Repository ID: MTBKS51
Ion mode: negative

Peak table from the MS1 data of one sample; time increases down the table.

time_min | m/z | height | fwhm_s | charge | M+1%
13.44 | 142.936 | 4.1e0 | 4 | - | -
13.45 | 117.930 | 4.2e1 | 17 | - | -
13.45 | 172.830 | 2.0e1 | 6 | - | -
13.45 | 125.926 | 2.1e1 | 4 | - | -
13.45 | 129.933 | 4.1e0 | 5 | - | -
13.46 | 136.889 | 1.8e1 | 6 | - | -
13.47 | 160.846 | 1.1e1 | 5 | - | -
13.47 | 293.181 | 1.0e1 | 7 | - | -
13.48 | 405.271 | 2.6e1 | 13 | - | -
13.48 | 168.841 | 1.9e1 | 9 | - | -
13.48 | 102.940 | 1.8e1 | 4 | - | -
13.48 | 183.011 | 9.5e0 | 4 | - | -
13.49 | 325.185 | 1.8e1 | 5 | - | -
13.50 | 312.181 | 7.0e0 | 6 | - | -
13.50 | 112.983 | 1.2e1 | 3 | - | -
13.50 | 178.975 | 8.1e0 | 5 | - | -
13.52 | 713.178 | 8.5e0 | 7 | - | -
13.53 | 183.015 | 1.2e1 | 4 | - | -
13.54 | 197.856 | 8.1e0 | 6 | - | -
13.55 | 184.867 | 5.1e0 | 3 | - | -
13.56 | 199.856 | 2.5e1 | 6 | - | -
13.56 | 144.925 | 1.6e1 | 4 | - | -
13.56 | 173.857 | 6.1e0 | 4 | - | -
13.56 | 160.850 | 5.4e0 | 5 | - | -
13.56 | 113.929 | 1.2e1 | 9 | - | -
13.56 | 102.936 | 8.1e0 | 4 | - | -
13.57 | 162.845 | 1.1e1 | 5 | - | -
13.57 | 159.872 | 6.1e0 | 5 | - | -
13.59 | 136.894 | 2.2e1 | 3 | - | -
13.59 | 339.203 | 9.1e0 | 6 | - | -
13.60 | 161.868 | 1.1e1 | 7 | - | -
13.61 | 118.922 | 1.1e1 | 3 | - | -
13.61 | 128.934 | 7.1e0 | 4 | - | -
13.61 | 182.863 | 7.1e0 | 3 | - | -
13.61 | 102.945 | 1.9e1 | 6 | - | -
13.61 | 172.831 | 1.8e1 | 6 | - | -
13.62 | 174.864 | 1.6e1 | 11 | - | -
13.62 | 195.811 | 1.2e1 | 5 | - | -
13.63 | 136.890 | 1.9e1 | 4 | - | -
13.63 | 163.862 | 1.1e1 | 3 | - | -
13.64 | 737.415 | 9.1e0 | 3 | - | -
13.64 | 927.493 | 7.1e0 | 3 | - | -
13.65 | 705.452 | 1.1e1 | 7 | - | -
13.65 | 120.899 | 5.1e0 | 4 | - | -
13.66 | 201.856 | 8.1e0 | 7 | - | -
13.67 | 199.811 | 1.0e1 | 3 | - | -
13.67 | 123.911 | 7.1e0 | 4 | - | -
13.67 | 112.980 | 1.1e1 | 5 | - | -
13.68 | 353.194 | 1.4e1 | 5 | - | -
13.68 | 321.211 | 7.0e0 | 3 | - | -
13.69 | 199.853 | 2.9e1 | 9 | - | -
13.69 | 486.281 | 2.0e1 | 4 | - | -
13.70 | 232.821 | 5.1e0 | 4 | - | -
13.71 | 184.858 | 7.3e0 | 6 | - | -
13.72 | 200.859 | 2.8e1 | 16 | - | -
13.73 | 325.188 | 1.7e1 | 7 | - | -
13.73 | 353.201 | 1.5e1 | 4 | - | -
13.73 | 127.871 | 8.6e0 | 2 | - | -
13.74 | 168.833 | 1.4e1 | 5 | - | -
13.74 | 112.985 | 1.3e1 | 3 | - | -
13.74 | 135.899 | 8.1e0 | 6 | - | -
13.75 | 136.892 | 2.6e1 | 5 | - | -
13.75 | 144.919 | 1.3e1 | 3 | - | -
13.75 | 113.928 | 1.1e1 | 5 | - | -
13.75 | 162.986 | 7.6e0 | 5 | - | -
13.75 | 104.928 | 5.1e0 | 5 | - | -
13.77 | 125.929 | 2.6e1 | 18 | - | -
13.77 | 184.864 | 1.0e1 | 5 | - | -
13.77 | 397.229 | 5.1e0 | 4 | - | -
13.77 | 229.030 | 4.1e0 | 5 | - | -
13.80 | 137.010 | 2.1e1 | 13 | - | -
13.82 | 183.855 | 8.1e0 | 5 | - | -
13.83 | 144.919 | 1.8e1 | 3 | - | -
13.83 | 177.866 | 6.1e0 | 6 | - | -
13.84 | 118.900 | 8.8e0 | 6 | - | -
13.85 | 197.858 | 1.1e1 | 13 | - | -
13.86 | 172.835 | 2.4e1 | 4 | - | -
13.87 | 125.870 | 9.1e0 | 4 | - | -
13.87 | 190.885 | 5.1e0 | 5 | - | -
13.88 | 197.809 | 1.1e1 | 3 | - | -
13.88 | 217.856 | 5.6e0 | 4 | - | -
13.89 | 690.558 | 5.1e0 | 5 | - | -
13.90 | 101.933 | 1.6e1 | 7 | - | -
13.91 | 405.264 | 3.0e1 | 6 | - | -
13.91 | 293.179 | 1.4e1 | 5 | - | -
13.91 | 118.928 | 1.3e1 | 7 | - | -
13.92 | 421.234 | 8.1e0 | 6 | - | -
13.92 | 195.814 | 7.1e0 | 3 | - | -
13.93 | 146.935 | 6.1e0 | 3 | - | -
13.93 | 155.864 | 6.1e0 | 4 | - | -
13.94 | 485.283 | 3.9e1 | 10 | - | -
13.94 | 114.940 | 1.8e1 | 4 | - | -
13.94 | 125.874 | 6.3e0 | 5 | - | -
13.94 | 135.892 | 5.1e0 | 6 | - | -
13.95 | 164.839 | 8.1e0 | 6 | - | -
13.95 | 637.116 | 4.1e0 | 5 | - | -
13.97 | 146.932 | 7.1e0 | 5 | - | -
13.98 | 344.851 | 1.3e1 | 3 | - | -
13.98 | 421.212 | 1.0e1 | 3 | - | -
13.98 | 197.811 | 9.3e0 | 5 | - | -
13.99 | 172.833 | 2.4e1 | 13 | - | -
13.99 | 206.973 | 7.1e0 | 4 | - | -
13.99 | 134.990 | 7.1e0 | 4 | - | -
13.99 | 308.743 | 5.1e0 | 4 | - | -
13.99 | 168.983 | 4.1e0 | 4 | - | -
14.00 | 125.927 | 2.4e1 | 4 | - | -
14.00 | 174.868 | 1.8e1 | 7 | - | -
14.00 | 184.862 | 1.1e1 | 7 | - | -
14.00 | 276.795 | 7.1e0 | 5 | - | -
14.01 | 208.827 | 1.0e1 | 5 | - | -
14.01 | 321.231 | 8.1e0 | 6 | - | -
14.02 | 173.868 | 6.1e0 | 5 | - | -
14.03 | 293.179 | 1.4e1 | 4 | - | -
14.03 | 274.782 | 5.1e0 | 4 | - | -
14.03 | 202.923 | 5.1e0 | 7 | - | -
14.03 | 714.187 | 5.1e0 | 5 | - | -
14.04 | 129.933 | 5.1e0 | 6 | - | -
14.05 | 102.930 | 1.5e1 | 7 | - | -
14.05 | 123.903 | 1.0e1 | 4 | - | -
14.05 | 421.218 | 9.1e0 | 4 | - | -
14.05 | 457.794 | 8.5e0 | 5 | - | -
14.05 | 172.884 | 5.1e0 | 4 | - | -
14.06 | 114.938 | 2.2e1 | 3 | - | -
14.06 | 183.853 | 9.1e0 | 7 | - | -
14.06 | 311.171 | 6.1e0 | 6 | - | -
14.08 | 113.928 | 1.5e1 | 7 | - | -
14.08 | 705.444 | 1.3e1 | 7 | - | -
14.08 | 159.873 | 9.1e0 | 6 | - | -
14.09 | 197.857 | 1.2e1 | 4 | - | -
14.09 | 531.121 | 6.1e0 | 6 | - | -
14.11 | 325.182 | 3.2e1 | 4 | - | -
14.11 | 125.900 | 6.3e0 | 4 | - | -
14.12 | 137.008 | 2.5e1 | 16 | - | -
14.12 | 210.825 | 1.1e1 | 5 | - | -
14.13 | 293.183 | 1.4e1 | 7 | - | -
14.13 | 839.491 | 4.1e0 | 5 | - | -
14.15 | 170.841 | 2.2e1 | 7 | - | -
14.15 | 112.987 | 1.8e1 | 8 | - | -
14.16 | 102.937 | 1.7e1 | 5 | - | -
14.16 | 486.275 | 1.1e1 | 4 | - | -
14.16 | 217.864 | 1.1e1 | 4 | - | -
14.17 | 485.279 | 3.6e1 | 10 | - | -
14.17 | 293.173 | 1.7e1 | 5 | - | -
14.17 | 421.232 | 1.6e1 | 5 | - | -
14.17 | 406.268 | 1.1e1 | 5 | - | -
14.17 | 272.786 | 1.1e1 | 4 | - | -
14.18 | 162.844 | 8.3e0 | 4 | - | -
14.19 | 168.835 | 2.1e1 | 3 | - | -
14.20 | 199.856 | 3.2e1 | 4 | - | -
14.20 | 174.863 | 2.6e1 | 5 | - | -
14.21 | 101.931 | 1.6e1 | 6 | - | -
14.21 | 172.873 | 1.2e1 | 4 | - | -
14.23 | 183.857 | 9.8e0 | 7 | - | -
14.24 | 925.267 | 7.0e0 | 2 | - | -
14.25 | 189.845 | 1.3e1 | 5 | - | -
14.25 | 102.951 | 1.1e1 | 7 | - | -
14.27 | 135.893 | 7.1e0 | 9 | - | -
14.27 | 120.899 | 7.0e0 | 5 | - | -
14.27 | 159.874 | 6.1e0 | 4 | - | -
14.28 | 137.011 | 2.0e1 | 16 | - | -
14.29 | 216.852 | 1.7e1 | 4 | - | -
14.30 | 421.228 | 2.4e1 | 4 | - | -
14.30 | 263.164 | 7.1e0 | 5 | - | -
14.31 | 216.856 | 2.1e1 | 5 | - | -
14.31 | 174.868 | 2.1e1 | 5 | - | -
14.32 | 405.275 | 3.5e1 | 7 | - | -
14.32 | 172.834 | 1.9e1 | 15 | - | -
14.32 | 208.827 | 1.2e1 | 13 | - | -
14.33 | 168.839 | 1.9e1 | 3 | - | -
14.34 | 123.901 | 1.4e1 | 3 | - | -
14.34 | 494.110 | 5.1e0 | 5 | - | -
14.36 | 270.861 | 7.1e0 | 5 | - | -
14.37 | 114.938 | 2.5e1 | 4 | - | -
14.37 | 102.940 | 1.7e1 | 6 | - | -
14.37 | 293.185 | 1.4e1 | 4 | - | -
14.38 | 429.804 | 1.0e1 | 4 | - | -
14.39 | 172.871 | 1.2e1 | 3 | - | -
14.40 | 112.983 | 1.4e1 | 8 | - | -
14.41 | 325.188 | 3.4e1 | 7 | - | -
14.41 | 144.923 | 3.4e1 | 17 | - | -
14.43 | 421.221 | 1.2e1 | 4 | - | -
14.43 | 274.797 | 1.0e1 | 8 | - | -
14.43 | 557.339 | 6.1e0 | 4 | - | -
14.43 | 125.928 | 2.2e1 | 6 | - | -
14.44 | 485.286 | 2.9e1 | 4 | - | -
14.44 | 113.926 | 1.4e1 | 3 | - | -
14.44 | 293.179 | 1.1e1 | 5 | - | -
14.44 | 201.853 | 1.1e1 | 5 | - | -
14.44 | 457.800 | 7.1e0 | 4 | - | -
14.45 | 135.896 | 1.1e1 | 4 | - | -
14.46 | 705.438 | 1.3e1 | 6 | - | -
14.46 | 208.825 | 1.1e1 | 8 | - | -
14.47 | 170.832 | 2.6e1 | 9 | - | -
14.48 | 199.851 | 3.5e1 | 11 | - | -
14.48 | 112.986 | 2.0e1 | 13 | - | -
14.49 | 637.155 | 8.3e0 | 3 | - | -
14.50 | 199.855 | 4.2e1 | 20 | - | -
14.50 | 713.190 | 1.5e1 | 4 | - | -
14.50 | 176.863 | 1.1e1 | 4 | - | -
14.52 | 325.185 | 3.6e1 | 8 | - | -
14.52 | 216.852 | 1.7e1 | 4 | - | -
14.52 | 113.927 | 1.5e1 | 3 | - | -
14.52 | 137.009 | 1.5e1 | 4 | - | -
14.52 | 265.152 | 7.1e0 | 5 | - | -
14.53 | 200.857 | 2.7e1 | 4 | - | -
14.53 | 114.937 | 2.2e1 | 15 | - | -
14.53 | 101.935 | 1.8e1 | 4 | - | -
14.53 | 705.456 | 1.6e1 | 3 | - | -
14.53 | 542.738 | 6.1e0 | 5 | - | -
14.54 | 486.281 | 1.1e1 | 7 | - | -
14.54 | 123.905 | 1.2e1 | 3 | - | -
14.54 | 118.905 | 1.2e1 | 7 | - | -
14.55 | 170.834 | 1.9e1 | 4 | - | -
14.55 | 421.224 | 1.8e1 | 16 | - | -
14.56 | 136.895 | 2.9e1 | 10 | - | -
14.56 | 234.818 | 1.2e1 | 4 | - | -
14.56 | 167.866 | 5.6e0 | 5 | - | -
14.57 | 485.291 | 3.1e1 | 6 | - | -
14.58 | 655.416 | 2.6e1 | 5 | - | -
14.60 | 118.932 | 1.6e1 | 10 | - | -
14.60 | 293.180 | 2.0e1 | 4 | - | -
14.60 | 128.928 | 8.1e0 | 4 | - | -
14.62 | 200.858 | 3.3e1 | 6 | - | -
14.62 | 102.941 | 1.6e1 | 4 | - | -
14.62 | 123.903 | 1.1e1 | 7 | - | -
14.63 | 421.236 | 1.5e1 | 6 | - | -
14.63 | 126.931 | 4.9e0 | 4 | - | -
14.64 | 655.428 | 2.5e1 | 5 | - | -
14.65 | 184.863 | 1.2e1 | 18 | - | -
14.65 | 325.187 | 4.1e1 | 5 | - | -
14.65 | 705.446 | 1.2e1 | 3 | - | -
14.65 | 714.192 | 8.1e0 | 4 | - | -
14.65 | 145.930 | 7.8e0 | 4 | - | -
14.66 | 101.931 | 2.7e1 | 14 | - | -
14.66 | 406.266 | 1.4e1 | 5 | - | -
14.67 | 137.013 | 1.6e1 | 3 | - | -
14.67 | 197.856 | 1.2e1 | 9 | - | -
14.68 | 136.892 | 3.4e1 | 21 | - | -
14.68 | 176.860 | 1.0e1 | 8 | - | -
14.69 | 199.852 | 3.8e1 | 8 | - | -
14.69 | 293.176 | 2.2e1 | 4 | - | -
14.69 | 142.940 | 1.3e1 | 7 | - | -
14.69 | 234.817 | 1.1e1 | 4 | - | -
14.69 | 162.844 | 1.0e1 | 4 | - | -
14.69 | 169.868 | 8.1e0 | 5 | - | -
14.71 | 485.290 | 3.5e1 | 5 | - | -
14.71 | 118.930 | 1.6e1 | 6 | - | -
14.71 | 120.902 | 9.1e0 | 8 | - | -
14.72 | 118.924 | 1.2e1 | 4 | - | -
14.72 | 263.160 | 7.1e0 | 5 | - | -
14.73 | 705.462 | 1.7e1 | 4 | - | -
14.75 | 409.240 | 1.7e1 | 6 | - | -
14.76 | 123.906 | 1.2e1 | 5 | - | -
14.76 | 926.230 | 8.1e0 | 4 | - | -
14.76 | 126.927 | 6.1e0 | 4 | - | -
14.76 | 982.449 | 5.1e0 | 3 | - | -
14.76 | 157.932 | 7.1e0 | 4 | - | -
14.76 | 160.839 | 6.1e0 | 7 | - | -
14.77 | 119.920 | 7.1e0 | 5 | - | -
14.78 | 325.190 | 3.9e1 | 7 | - | -
14.78 | 485.278 | 2.7e1 | 4 | - | -
14.79 | 208.829 | 1.7e1 | 5 | - | -
14.79 | 137.009 | 1.1e1 | 3 | - | -
14.80 | 274.787 | 1.5e1 | 5 | - | -
14.81 | 200.859 | 3.7e1 | 5 | - | -
14.81 | 132.872 | 7.1e0 | 3 | - | -
14.82 | 135.893 | 1.1e1 | 5 | - | -
14.82 | 127.931 | 9.1e0 | 3 | - | -
14.82 | 263.164 | 8.1e0 | 7 | - | -
14.83 | 125.930 | 3.7e1 | 21 | - | -
14.83 | 113.929 | 2.3e1 | 2 | - | -
14.83 | 326.192 | 9.1e0 | 5 | - | -
14.85 | 123.901 | 1.5e1 | 5 | - | -
14.85 | 137.014 | 8.8e0 | 4 | - | -
14.86 | 713.184 | 1.7e1 | 6 | - | -
14.87 | 114.933 | 2.2e1 | 3 | - | -
14.87 | 699.503 | 1.1e1 | 5 | - | -
14.87 | 325.184 | 3.3e1 | 3 | - | -
14.87 | 216.855 | 2.2e1 | 7 | - | -
14.87 | 201.853 | 2.0e1 | 2 | - | -
14.87 | 170.836 | 1.9e1 | 4 | - | -
14.87 | 172.832 | 9.8e0 | 4 | - | -
14.89 | 486.277 | 1.2e1 | 6 | - | -
14.90 | 128.927 | 1.0e1 | 3 | - | -
14.91 | 197.861 | 1.3e1 | 5 | - | -
14.91 | 145.920 | 8.1e0 | 4 | - | -
14.92 | 114.937 | 2.1e1 | 3 | - | -
14.93 | 406.272 | 2.4e1 | 3 | - | -
14.93 | 142.935 | 9.1e0 | 5 | - | -
14.93 | 101.933 | 2.8e1 | 7 | - | -
14.93 | 451.321 | 1.3e1 | 6 | - | -
14.95 | 705.448 | 2.0e1 | 5 | - | -
14.95 | 155.871 | 7.7e0 | 6 | - | -
14.96 | 183.860 | 1.4e1 | 8 | - | -
14.97 | 141.923 | 1.2e1 | 4 | - | -
14.99 | 174.864 | 2.5e1 | 4 | - | -
15.01 | 325.186 | 3.7e1 | 6 | - | -
15.01 | 208.821 | 2.0e1 | 3 | - | -
15.01 | 170.834 | 1.8e1 | 5 | - | -
15.01 | 705.438 | 1.7e1 | 4 | - | -
15.01 | 123.902 | 1.3e1 | 3 | - | -
15.03 | 176.864 | 2.0e1 | 4 | - | -
15.03 | 145.926 | 1.1e1 | 4 | - | -
15.03 | 160.846 | 9.1e0 | 5 | - | -
15.03 | 241.794 | 9.1e0 | 3 | - | -
15.06 | 210.821 | 1.5e1 | 12 | - | -
15.07 | 174.862 | 3.5e1 | 3 | - | -
15.07 | 183.856 | 1.3e1 | 6 | - | -
15.08 | 216.854 | 3.9e1 | 8 | - | -
15.08 | 293.181 | 3.0e1 | 7 | - | -
15.08 | 128.928 | 9.1e0 | 6 | - | -
15.09 | 275.788 | 1.1e1 | 4 | - | -
15.09 | 132.899 | 8.4e0 | 6 | - | -
15.11 | 645.559 | 7.1e0 | 3 | - | -
15.12 | 113.926 | 3.0e1 | 9 | - | -
15.12 | 208.831 | 1.9e1 | 3 | - | -
15.13 | 112.986 | 2.4e1 | 12 | - | -
15.13 | 341.712 | 1.1e1 | 4 | - | -
15.14 | 189.853 | 1.6e1 | 9 | - | -
15.15 | 325.188 | 3.1e1 | 4 | - | -
15.15 | 234.811 | 2.0e1 | 5 | - | -
15.16 | 807.535 | 1.7e1 | 4 | - | -
15.16 | 670.527 | 1.2e1 | 2 | - | -
15.17 | 713.176 | 2.4e1 | 13 | - | -
15.17 | 102.934 | 2.1e1 | 13 | - | -
15.17 | 308.753 | 2.1e1 | 8 | - | -
15.18 | 290.789 | 2.0e1 | 6 | - | -
15.18 | 135.899 | 1.5e1 | 5 | - | -
15.19 | 118.903 | 1.3e1 | 4 | - | -
15.19 | 392.692 | 1.1e1 | 7 | - | -
15.20 | 197.859 | 1.8e1 | 6 | - | -
15.20 | 485.282 | 3.7e1 | 7 | - | -
15.20 | 184.867 | 2.1e1 | 5 | - | -
15.20 | 283.774 | 1.7e1 | 7 | - | -
15.20 | 213.868 | 9.1e0 | 5 | - | -
15.20 | 816.476 | 8.6e0 | 3 | - | -
15.22 | 293.184 | 3.5e1 | 6 | - | -
15.23 | 308.746 | 1.7e1 | 3 | - | -
15.23 | 132.924 | 7.7e0 | 4 | - | -
15.24 | 183.854 | 1.5e1 | 5 | - | -
15.24 | 465.330 | 9.1e0 | 4 | - | -
15.25 | 114.934 | 3.7e1 | 16 | - | -
15.25 | 310.752 | 2.2e1 | 6 | - | -
15.25 | 390.708 | 1.7e1 | 8 | - | -
15.25 | 585.361 | 9.1e0 | 6 | - | -
15.26 | 374.708 | 1.5e1 | 4 | - | -
15.26 | 383.715 | 1.5e1 | 3 | - | -
15.27 | 217.860 | 1.7e1 | 5 | - | -
15.27 | 457.311 | 9.0e0 | 3 | - | -
15.28 | 234.824 | 2.2e1 | 6 | - | -
15.28 | 145.922 | 1.1e1 | 5 | - | -
15.29 | 308.750 | 2.4e1 | 4 | - | -
15.29 | 300.777 | 1.1e1 | 4 | - | -
15.30 | 113.928 | 3.8e1 | 12 | - | -
15.30 | 293.177 | 3.6e1 | 10 | - | -
15.30 | 406.273 | 3.1e1 | 15 | - | -
15.30 | 214.863 | 1.3e1 | 3 | - | -
15.31 | 274.789 | 3.1e1 | 6 | - | -
15.31 | 407.267 | 1.5e1 | 6 | - | -
15.31 | 711.494 | 1.3e1 | 4 | - | -
15.31 | 210.826 | 1.8e1 | 6 | - | -
15.31 | 263.162 | 1.6e1 | 4 | - | -
15.33 | 383.713 | 1.0e1 | 4 | - | -
15.34 | 485.292 | 3.2e1 | 5 | - | -
15.34 | 272.800 | 1.7e1 | 5 | - | -
15.34 | 691.523 | 1.5e1 | 6 | - | -
15.36 | 136.893 | 4.2e1 | 29 | - | -
15.36 | 457.323 | 3.1e1 | 7 | - | -
15.36 | 197.853 | 1.8e1 | 7 | - | -
15.36 | 706.456 | 1.5e1 | 5 | - | -
15.37 | 293.181 | 3.2e1 | 8 | - | -
15.37 | 112.986 | 3.0e1 | 14 | - | -
15.37 | 925.208 | 1.4e1 | 3 | - | -
15.37 | 135.894 | 1.4e1 | 8 | - | -
15.37 | 273.794 | 1.3e1 | 4 | - | -
15.37 | 341.729 | 1.3e1 | 6 | - | -
15.38 | 926.233 | 1.6e1 | 4 | - | -
15.39 | 118.927 | 3.4e1 | 3 | - | -
15.39 | 374.711 | 2.2e1 | 10 | - | -
15.39 | 421.227 | 1.6e1 | 4 | - | -
15.40 | 176.858 | 1.8e1 | 5 | - | -
15.40 | 451.333 | 1.1e1 | 4 | - | -
15.41 | 283.788 | 2.3e1 | 10 | - | -
15.41 | 263.165 | 1.3e1 | 3 | - | -
15.41 | 714.180 | 1.0e1 | 3 | - | -
15.42 | 208.826 | 2.7e1 | 19 | - | -
15.42 | 125.899 | 1.5e1 | 5 | - | -
15.43 | 176.863 | 1.7e1 | 4 | - | -
15.44 | 174.867 | 3.4e1 | 16 | - | -
15.44 | 102.940 | 2.0e1 | 2 | - | -
15.45 | 167.859 | 1.0e1 | 5 | - | -
15.47 | 114.937 | 4.1e1 | 5 | - | -
15.47 | 325.184 | 3.2e1 | 7 | - | -
15.47 | 473.302 | 1.1e1 | 4 | - | -
15.47 | 713.181 | 2.2e1 | 10 | - | -
15.47 | 135.899 | 1.2e1 | 8 | - | -
15.48 | 585.367 | 2.0e1 | 3 | - | -
15.50 | 118.927 | 2.5e1 | 3 | - | -
15.50 | 272.792 | 1.8e1 | 3 | - | -
15.50 | 284.775 | 9.1e0 | 5 | - | -
